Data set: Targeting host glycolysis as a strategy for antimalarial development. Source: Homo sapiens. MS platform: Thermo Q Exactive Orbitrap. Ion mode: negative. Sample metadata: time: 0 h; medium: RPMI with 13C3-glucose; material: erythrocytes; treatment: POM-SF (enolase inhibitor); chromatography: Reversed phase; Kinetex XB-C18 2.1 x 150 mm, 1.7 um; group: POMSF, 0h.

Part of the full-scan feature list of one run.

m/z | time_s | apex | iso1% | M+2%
156.990 | 78 | 8.1e6 | 5 | 8
145.097 | 78 | 2.4e5 | - | -
314.906 | 78 | 8.1e4 | - | -
473.307 | 78 | 7.7e4 | - | -
260.976 | 78 | 6.9e4 | - | -
134.035 | 78 | 6.2e4 | - | -
203.082 | 78 | 5.0e4 | - | -
276.950 | 78 | 4.8e4 | - | -
280.043 | 78 | 3.7e4 | - | -
254.942 | 78 | 3.6e4 | - | -
259.073 | 78 | 1.8e5 | - | -
91.029 | 78 | 7.1e4 | - | -
258.984 | 78 | 6.0e4 | - | -
336.945 | 78 | 5.4e4 | - | -
352.919 | 78 | 4.5e4 | - | -
211.929 | 78 | 3.9e4 | - | -
141.025 | 78 | 3.7e4 | - | -
136.943 | 78 | 3.7e4 | - | -
275.047 | 79 | 8.5e4 | - | -
447.035 | 80 | 7.8e4 | - | -
84.989 | 80 | 5.9e4 | - | -
380.935 | 80 | 5.5e4 | - | -
120.055 | 80 | 4.8e4 | - | -
346.974 | 80 | 4.7e4 | - | -
186.055 | 80 | 4.7e4 | - | -
148.050 | 80 | 4.3e4 | - | -
338.929 | 80 | 3.0e4 | - | -
106.040 | 80 | 2.6e5 | - | -
97.039 | 80 | 2.4e5 | - | -
298.932 | 80 | 1.6e5 | - | -
478.983 | 80 | 9.8e4 | - | -
142.065 | 80 | 7.4e4 | - | -
121.039 | 80 | 6.5e4 | - | -
448.993 | 80 | 5.6e4 | - | -
93.008 | 80 | 5.6e4 | - | -
362.948 | 80 | 5.0e4 | - | -
439.053 | 80 | 4.9e4 | - | -
480.981 | 80 | 3.7e4 | - | -
128.995 | 80 | 3.4e4 | - | -
82.028 | 81 | 2.0e5 | - | -
263.012 | 81 | 1.2e5 | - | -
294.960 | 81 | 1.0e5 | - | -
345.015 | 81 | 5.3e4 | - | -
100.039 | 81 | 4.4e4 | - | -
341.076 | 81 | 4.4e4 | - | -
216.928 | 81 | 3.6e4 | - | -
120.019 | 81 | 2.9e4 | - | -
182.967 | 81 | 2.8e4 | - | -
166.061 | 81 | 2.5e4 | - | -
160.988 | 82 | 2.3e5 | - | -
365.032 | 82 | 2.1e5 | 22 | -
278.986 | 82 | 1.5e5 | - | -
271.081 | 82 | 5.5e4 | - | -
142.995 | 82 | 5.2e4 | - | -
560.986 | 82 | 4.5e4 | - | -
442.992 | 82 | 4.0e4 | - | -
283.029 | 82 | 7.6e5 | 14 | 13
181.008 | 82 | 2.5e5 | - | -
381.006 | 82 | 2.0e5 | 23 | 23
376.963 | 82 | 1.5e5 | - | -
463.009 | 82 | 1.4e5 | 27 | -
360.990 | 82 | 1.3e5 | - | -
196.983 | 82 | 1.2e5 | - | -
236.065 | 82 | 1.2e5 | - | -
458.967 | 82 | 8.0e4 | - | -
262.955 | 82 | 7.8e4 | - | -
176.962 | 82 | 7.4e4 | - | -
396.980 | 82 | 7.3e4 | - | -
351.016 | 82 | 6.0e4 | - | -
392.938 | 82 | 5.6e4 | - | -
166.993 | 82 | 5.4e4 | - | -
264.971 | 82 | 4.7e4 | - | -
262.059 | 82 | 3.4e4 | - | -
248.997 | 82 | 3.4e4 | - | -
323.021 | 82 | 2.9e4 | - | -
444.951 | 82 | 2.6e4 | - | -
78.984 | 83 | 1.8e6 | - | -
154.061 | 83 | 1.1e6 | 6 | -
99.005 | 83 | 5.6e5 | - | -
299.002 | 83 | 2.6e5 | 18 | 26
114.979 | 83 | 1.7e5 | - | -
269.013 | 83 | 1.6e5 | - | -
158.969 | 83 | 8.3e4 | - | -
317.976 | 83 | 7.2e4 | - | -
146.972 | 83 | 7.1e4 | - | -
278.929 | 83 | 6.0e4 | - | -
366.990 | 83 | 5.6e4 | - | -
246.981 | 83 | 5.1e4 | - | -
201.014 | 83 | 3.6e4 | - | -
176.043 | 83 | 3.6e4 | - | -
259.049 | 83 | 3.5e4 | - | -
184.985 | 83 | 3.0e4 | - | -
338.995 | 83 | 2.8e4 | - | -
333.951 | 83 | 2.3e4 | - | -
254.997 | 83 | 2.2e4 | - | -
130.943 | 84 | 2.6e5 | - | -
284.987 | 84 | 5.2e4 | - | -
271.001 | 84 | 3.6e4 | - | -
115.919 | 85 | 9.8e5 | - | -
161.099 | 85 | 1.8e5 | - | -
